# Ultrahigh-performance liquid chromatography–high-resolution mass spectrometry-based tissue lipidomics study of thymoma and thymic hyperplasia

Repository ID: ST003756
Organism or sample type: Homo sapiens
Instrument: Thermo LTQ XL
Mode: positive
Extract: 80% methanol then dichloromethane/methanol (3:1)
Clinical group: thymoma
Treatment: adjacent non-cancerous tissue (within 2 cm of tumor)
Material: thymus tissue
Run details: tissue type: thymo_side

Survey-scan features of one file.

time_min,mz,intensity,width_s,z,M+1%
0.15,111.091,6.1e4,10,-,-
0.22,111.091,5.5e4,7,-,-
0.25,196.790,4.1e3,12,-,-
0.30,115.122,7.3e4,19,-,-
0.32,111.091,5.9e4,16,-,-
0.37,502.313,3.8e3,15,-,-
0.37,488.392,3.4e3,13,-,-
0.39,682.359,3.4e3,20,1,51
0.41,516.423,1.5e4,13,1,23
0.41,457.434,3.9e3,29,-,-
0.43,358.367,4.1e4,17,-,-
0.45,384.346,3.8e4,18,-,-
0.45,374.361,6.9e3,28,-,-
0.45,331.339,6.2e3,19,-,-
0.49,137.045,6.6e4,3,-,-
0.49,114.065,3.6e4,3,-,-
0.51,358.200,5.9e4,5,1,14
0.51,314.099,1.1e4,9,-,-
0.51,342.130,6.7e3,5,-,-
0.51,384.351,6.6e3,3,-,-
0.53,476.304,6.8e4,6,1,12
0.53,120.101,6.6e4,5,-,-
0.53,520.329,2.8e4,6,-,-
0.53,148.096,2.2e4,4,-,-
0.53,146.117,1.9e4,4,-,-
0.53,126.021,1.8e4,7,-,-
0.53,105.103,1.3e4,4,-,-
0.53,564.355,1.3e4,6,-,-
0.53,349.187,9.1e3,7,-,-
0.53,218.138,8.7e3,5,-,-
0.53,520.432,8.2e3,5,-,-
0.53,391.288,8.0e3,7,-,-
0.53,608.381,7.9e3,6,-,-
0.53,122.081,7.3e3,4,-,-
0.53,652.407,7.1e3,5,-,-
0.53,258.109,5.3e3,6,-,-
0.54,195.122,5.1e4,6,-,-
0.54,239.149,4.8e4,6,-,-
0.54,217.104,4.6e4,5,-,-
0.54,139.050,3.4e4,5,-,-
0.54,175.001,2.7e4,5,-,-
0.54,433.281,2.1e4,5,-,-
0.54,212.149,1.8e4,7,-,-
0.54,147.076,1.8e4,6,-,-
0.54,350.288,1.3e4,5,-,-
0.54,246.170,1.2e4,6,-,-
0.54,386.371,1.2e4,4,-,-
0.54,155.053,1.2e4,3,-,-
0.54,358.205,1.1e4,6,-,-
0.54,216.063,1.0e4,8,-,-
0.54,342.152,1.0e4,6,-,-
0.54,393.213,9.3e3,4,-,-
0.54,584.278,6.9e3,6,-,-
0.54,127.122,6.8e3,5,-,-
0.54,566.278,6.5e3,5,-,-
0.54,430.911,6.4e3,4,-,-
0.54,598.258,5.1e3,7,-,-
0.54,270.218,4.8e3,5,-,-
0.54,184.111,4.6e3,6,-,-
0.56,174.185,7.1e4,5,-,-
0.56,349.182,6.1e4,5,-,-
0.56,365.156,4.5e4,5,-,-
0.56,302.280,3.7e4,4,-,-
0.56,292.180,3.6e4,5,-,-
0.56,261.253,2.9e4,4,-,-
0.56,199.990,2.5e4,5,-,-
0.56,409.181,2.5e4,6,-,-
0.56,393.207,2.4e4,5,-,-
0.56,277.104,2.3e4,6,-,-
0.56,229.191,2.2e4,5,-,-
0.56,266.172,2.2e4,4,-,-
0.56,268.180,2.0e4,5,-,-
0.56,193.142,1.9e4,5,-,-
0.56,215.126,1.8e4,5,-,-
0.56,277.248,1.5e4,4,-,-
0.56,284.206,1.5e4,6,-,-
0.56,283.174,1.5e4,5,-,-
0.56,453.207,1.5e4,6,-,-
0.56,235.180,1.4e4,5,-,-
0.56,242.174,1.4e4,6,-,-
0.56,295.177,1.3e4,4,-,-
0.56,252.157,1.3e4,4,-,-
0.56,437.233,1.2e4,4,-,-
0.56,370.160,1.2e4,6,-,-
0.56,202.179,1.2e4,6,-,-
0.56,541.212,1.2e4,5,-,-
0.56,120.065,1.2e4,7,-,-
0.56,287.243,1.2e4,6,-,-
0.56,582.264,1.1e4,6,-,-
0.56,169.075,1.1e4,4,-,-
0.56,282.146,1.1e4,4,-,-
0.56,133.096,1.1e4,4,-,-
0.56,568.284,9.8e3,5,-,-
0.56,186.112,9.2e3,3,-,-
0.56,564.253,8.9e3,5,-,-
0.56,278.232,8.5e3,4,-,-
0.56,497.233,8.3e3,8,-,-
0.56,294.938,7.3e3,5,-,-
0.56,229.154,7.2e3,5,-,-
0.56,131.155,4.7e3,4,-,-
0.57,357.346,5.1e4,4,-,-
0.57,340.156,4.5e4,5,-,-
0.57,236.162,3.7e4,5,-,-
0.57,200.164,3.6e4,5,-,-
0.57,284.269,3.0e4,6,-,-
0.57,226.180,2.8e4,5,-,-
0.57,232.190,2.8e4,6,-,-
0.57,172.133,2.8e4,6,-,-
0.57,321.130,2.7e4,5,-,-
0.57,186.148,2.6e4,5,-,-
0.57,288.253,1.9e4,6,-,-
0.57,252.136,1.9e4,5,-,-
0.57,550.274,1.7e4,6,-,-
0.57,566.268,1.5e4,5,-,-
0.57,146.164,1.4e4,5,-,-
0.57,234.206,1.4e4,5,-,-
0.57,147.112,1.4e4,12,-,-
0.57,245.222,1.4e4,5,-,-
0.57,212.164,1.3e4,5,-,-
0.57,287.268,1.2e4,8,-,-
0.57,251.184,1.2e4,5,-,-
0.57,210.169,1.1e4,4,-,-
0.57,182.081,9.9e3,6,-,-
0.57,552.290,9.8e3,8,-,-
0.57,580.248,9.5e3,6,-,-
0.57,260.222,9.5e3,4,-,-
0.57,316.174,7.9e3,5,-,-
0.57,190.911,7.8e3,5,-,-
0.57,328.232,5.4e3,6,-,-
0.57,356.145,4.7e3,7,-,-
0.59,202.216,6.9e4,5,-,-
0.59,285.253,3.3e4,6,-,-
0.59,256.191,1.6e4,5,-,-
0.59,409.160,1.6e4,4,-,-
0.59,548.258,1.2e4,6,-,-
0.59,207.158,1.0e4,4,-,-
0.59,158.117,9.6e3,6,-,-
0.59,528.288,8.2e3,7,-,-
0.59,302.195,5.9e3,4,-,-
0.59,570.335,5.2e3,6,-,-
0.60,240.196,6.7e4,5,-,-
0.60,518.308,3.7e4,6,-,-
0.60,818.405,2.1e4,5,1,47
0.60,632.412,2.0e4,4,-,-
0.60,616.418,1.8e4,5,-,-
0.60,476.261,1.6e4,3,-,-
0.60,258.206,1.5e4,7,-,-
0.60,510.279,1.3e4,9,-,-
0.60,333.310,1.2e4,10,-,-
0.60,326.208,1.1e4,4,-,-
0.60,198.669,1.0e4,7,-,-
0.60,272.222,9.9e3,10,-,-
0.60,104.070,9.8e3,7,-,-
0.60,526.274,9.0e3,5,-,-
0.60,198.684,8.5e3,12,-,-
0.60,188.175,8.3e3,6,-,-
0.62,460.281,6.1e4,9,-,-
0.62,839.335,5.4e4,4,-,-
0.62,660.443,5.3e4,5,1,37
0.62,433.252,4.8e4,7,-,-
0.62,433.227,3.6e4,6,-,-
0.62,254.211,3.5e4,5,-,-
0.62,362.335,1.6e4,4,-,-
0.62,534.285,1.5e4,5,-,-
0.62,101.078,1.4e4,8,-,-
0.62,286.143,1.4e4,5,-,-
0.62,461.290,1.3e4,9,-,-
0.62,148.060,1.1e4,6,-,-
0.62,260.258,1.1e4,6,-,-
0.62,299.268,1.1e4,4,-,-
0.62,100.074,5.5e3,6,-,-
0.63,244.227,2.9e4,6,-,-
0.63,275.283,2.8e4,8,-,-
0.63,242.211,2.7e4,8,-,-
0.63,851.393,2.4e4,4,1,53
0.63,534.279,2.0e4,8,-,-
0.63,508.264,2.0e4,8,-,-
0.63,274.328,1.3e4,8,-,-
0.63,818.420,1.2e4,4,-,-
0.63,460.319,1.1e4,4,-,-
0.63,504.292,1.0e4,8,-,-
0.63,534.316,9.4e3,9,-,-
0.63,227.212,7.4e3,7,-,-
0.65,196.781,4.2e4,7,-,-
0.65,476.274,3.6e4,6,-,-
0.65,108.060,2.4e4,7,-,-
0.65,198.675,2.2e4,7,-,-
0.65,198.678,2.1e4,7,-,-
0.65,492.269,2.1e4,6,-,-
0.65,794.691,1.8e4,9,-,-
0.65,267.243,1.8e4,5,-,-
0.65,275.288,1.6e4,6,-,-
0.65,516.268,1.4e4,10,-,-
0.65,115.068,1.4e4,8,-,-
0.65,965.758,1.3e4,14,-,-
0.65,315.351,1.2e4,8,-,-
0.65,388.182,9.8e3,6,-,-
0.65,281.188,9.6e3,4,-,-
0.65,1142.268,7.9e3,15,-,-
0.65,184.073,6.4e3,12,-,-
0.66,273.493,2.6e4,13,-,-
0.66,429.228,2.5e4,5,-,-
0.66,180.080,2.4e4,4,-,-
0.66,536.331,2.3e4,9,-,-
0.66,198.680,2.2e4,8,-,-
0.66,555.523,1.9e4,4,-,-
0.66,794.705,1.7e4,6,-,-
0.66,252.217,1.7e4,4,-,-
0.66,618.084,1.7e4,11,-,-
0.66,363.335,1.7e4,8,-,-
0.66,483.245,1.5e4,8,-,-
0.66,175.118,1.5e4,14,-,-
0.66,135.078,1.4e4,6,-,-
0.66,486.282,1.3e4,7,-,-
0.66,291.242,1.2e4,4,-,-
0.66,241.441,1.2e4,6,-,-
0.66,416.203,8.7e3,10,-,-
0.66,196.703,8.3e3,4,-,-
0.66,190.768,8.1e3,10,-,-
0.66,1111.640,5.6e3,9,-,-
0.68,275.268,4.7e4,3,-,-
0.68,196.784,4.2e4,8,-,-
0.68,244.263,3.5e4,5,-,-
0.68,283.741,3.0e4,13,-,-
0.68,268.227,2.4e4,6,-,-
0.68,542.283,2.0e4,9,1,55
0.68,474.282,1.7e4,6,-,-
0.68,560.331,1.5e4,7,-,-
0.68,214.252,1.4e4,4,-,-
0.68,432.174,1.2e4,6,-,-
0.68,354.226,1.1e4,5,-,-
0.68,524.273,9.7e3,9,-,-
0.68,186.221,9.1e3,5,-,-
0.69,158.153,3.1e4,5,-,-
0.69,494.284,3.0e4,6,-,-
0.69,301.284,2.3e4,12,-,-
0.69,494.381,1.2e4,5,-,-
0.69,200.237,1.1e4,5,-,-
0.69,302.268,1.1e4,8,-,-
0.69,496.300,1.0e4,8,-,-
0.69,439.189,8.3e3,14,-,-
0.69,151.035,8.1e3,9,-,-
0.69,319.273,7.0e3,8,-,-
0.71,316.284,6.2e4,6,1,10
0.71,288.289,4.9e4,6,-,-
0.71,170.066,2.4e4,5,-,-
0.71,386.324,2.0e4,6,-,-
0.71,198.674,1.6e4,17,-,-
0.71,686.457,1.5e4,4,-,-
0.71,528.305,1.3e4,6,-,-
0.71,858.217,1.3e4,4,-,-
0.72,364.283,1.4e4,6,-,-
0.72,278.247,1.4e4,7,-,-
0.72,339.299,1.2e4,5,-,-
0.72,220.112,1.0e4,5,-,-
0.72,760.531,9.4e3,5,-,-
0.72,546.315,8.8e3,7,-,-
0.72,330.299,8.4e3,10,-,-
0.72,378.262,8.2e3,7,-,-
0.72,431.383,7.8e3,4,-,-
0.72,386.288,7.3e3,5,-,-
0.72,354.262,6.3e3,8,-,-
0.74,294.206,3.4e4,5,1,15
0.74,716.506,3.2e4,6,1,33
0.74,294.242,2.6e4,6,-,-
0.74,434.381,2.3e4,5,-,-
0.74,322.236,1.9e4,5,-,-
0.74,286.201,1.8e4,5,-,-
0.74,382.293,1.1e4,12,-,-
0.74,347.324,8.1e3,5,-,-
0.74,707.246,7.5e3,5,-,-
0.74,347.328,6.8e3,5,-,-
0.74,324.273,6.8e3,4,-,-
0.74,414.319,6.5e3,5,-,-
0.74,105.110,5.8e3,6,-,-
0.74,684.159,5.3e3,5,-,-
0.75,676.231,3.7e4,6,1,32
0.75,631.160,2.5e4,6,-,-
0.75,280.247,1.8e4,6,-,-
0.75,332.118,1.5e4,6,-,-
0.75,206.096,1.1e4,4,-,-
0.75,665.162,1.0e4,11,-,-
0.75,286.237,8.9e3,6,-,-
0.77,614.178,4.5e4,6,1,38
0.77,632.168,2.4e4,7,1,37
0.77,707.235,1.4e4,6,-,-
0.77,442.314,1.4e4,5,-,-
0.77,396.309,8.7e3,7,-,-
0.77,636.163,8.4e3,11,-,-
0.77,257.222,8.2e3,12,-,-
0.77,708.487,7.3e3,4,-,-
0.77,380.278,6.4e3,8,-,-
0.77,368.321,4.8e3,5,-,-
0.78,411.356,6.2e4,7,1,17
0.78,302.313,5.4e4,6,1,18
0.78,302.297,4.9e4,6,-,-
0.78,280.263,3.6e4,8,-,-
0.78,619.160,3.2e4,11,-,-
0.78,678.210,3.0e4,12,1,57
0.78,328.356,2.4e4,5,-,-
0.78,576.407,2.0e4,5,1,24
0.78,522.412,1.9e4,6,1,23
0.78,620.433,1.8e4,5,1,24
0.78,572.434,1.3e4,5,-,-
0.78,706.204,1.3e4,10,-,-
0.78,484.382,1.2e4,6,-,-
0.78,361.341,1.1e4,6,-,-
0.78,286.273,1.0e4,5,-,-
0.78,272.295,9.2e3,5,-,-
0.78,635.156,9.1e3,7,-,-
0.78,528.407,9.0e3,6,-,-
0.78,664.459,8.9e3,4,-,-
0.78,652.129,6.8e3,6,-,-
0.78,614.157,6.2e3,4,-,-
0.78,275.211,6.2e3,6,-,-
0.78,237.185,5.5e3,6,-,-
0.78,284.285,3.7e3,6,-,-
0.80,488.356,7.0e4,5,-,-
0.80,324.216,6.6e4,4,-,-
0.80,314.341,6.4e4,5,-,-
0.80,476.275,5.1e4,6,1,23
0.80,532.381,4.1e4,5,1,17
0.80,332.294,3.7e4,5,1,21
0.80,664.158,2.7e4,12,-,-
0.80,396.330,2.4e4,5,-,-
0.80,440.356,2.1e4,5,-,-
0.80,434.168,1.5e4,4,-,-
0.80,518.320,1.4e4,6,-,-
0.80,205.085,1.3e4,6,-,-
0.80,360.345,1.3e4,4,-,-
0.80,646.146,1.2e4,8,-,-
0.80,314.268,1.1e4,13,-,-
0.80,358.330,1.0e4,6,-,-
0.80,322.273,9.2e3,6,-,-
0.80,380.335,8.5e3,5,-,-
0.80,340.284,7.1e3,5,-,-
0.80,630.475,5.7e3,4,-,-
0.80,648.163,5.3e3,6,-,-
0.81,316.320,4.5e4,6,-,-
0.81,568.337,4.1e4,5,1,27
0.81,428.335,3.3e4,6,-,-
0.81,229.199,3.1e4,6,-,-
0.81,384.309,3.0e4,5,1,16
0.81,395.362,3.0e4,9,-,-
0.81,352.304,2.6e4,6,-,-
0.81,429.366,2.5e4,6,-,-
0.81,650.134,2.4e4,9,-,-
0.81,407.136,2.2e4,5,-,-
0.81,196.788,2.0e4,3,-,-
0.81,348.289,2.0e4,6,1,19
0.81,408.134,1.8e4,5,-,-
0.81,472.361,1.7e4,5,-,-
0.81,398.361,1.3e4,4,-,-
0.81,198.681,1.2e4,12,-,-
0.81,1006.258,1.0e4,4,-,-
0.81,186.148,5.0e3,8,-,-
0.81,649.171,4.7e3,6,-,-
0.83,308.279,3.9e4,6,-,-
0.83,284.294,2.4e4,5,-,-
0.83,417.403,2.1e4,6,-,-
0.83,468.306,1.6e4,6,-,-
0.83,620.164,1.2e4,10,-,-
0.83,308.294,1.2e4,6,-,-
0.83,347.305,8.9e3,6,-,-
0.83,396.272,8.8e3,7,-,-
0.83,392.313,8.4e3,6,-,-
0.83,799.324,7.4e3,4,-,-
0.83,529.379,7.1e3,5,-,-
0.83,545.352,6.3e3,4,-,-
0.83,223.063,4.4e3,15,-,-
0.83,408.285,4.4e3,4,-,-
0.84,494.322,4.3e4,6,1,18
0.84,379.246,3.6e4,6,-,-
0.84,1027.574,3.4e4,4,1,56
0.84,424.304,3.2e4,7,1,22
0.84,524.273,2.4e4,6,1,24
0.84,452.275,2.2e4,7,1,42
0.84,369.346,2.0e4,8,-,-
0.84,390.320,2.0e4,6,-,-
0.84,1045.621,1.2e4,6,1,56
0.84,462.413,9.7e3,5,-,-
0.84,590.422,7.7e3,5,-,-
0.84,398.325,6.3e3,6,-,-
0.84,634.449,6.1e3,4,-,-
0.84,678.476,5.9e3,5,-,-
0.86,342.372,6.6e4,5,-,-
0.86,1021.620,2.9e4,4,1,55
0.86,570.353,2.4e4,7,-,-
0.86,572.253,2.3e4,6,1,29
0.86,530.285,1.1e4,5,-,-
0.86,125.575,1.0e4,6,-,-
0.86,546.397,8.0e3,4,-,-
0.86,396.365,7.1e3,8,-,-
0.86,478.261,6.6e3,6,-,-
0.87,444.403,4.7e4,6,1,22
0.87,198.676,1.7e4,6,-,-
0.87,997.620,1.4e4,6,1,58
0.87,1029.590,1.1e4,6,1,77
0.87,264.253,1.0e4,5,-,-
0.87,418.309,8.9e3,5,-,-
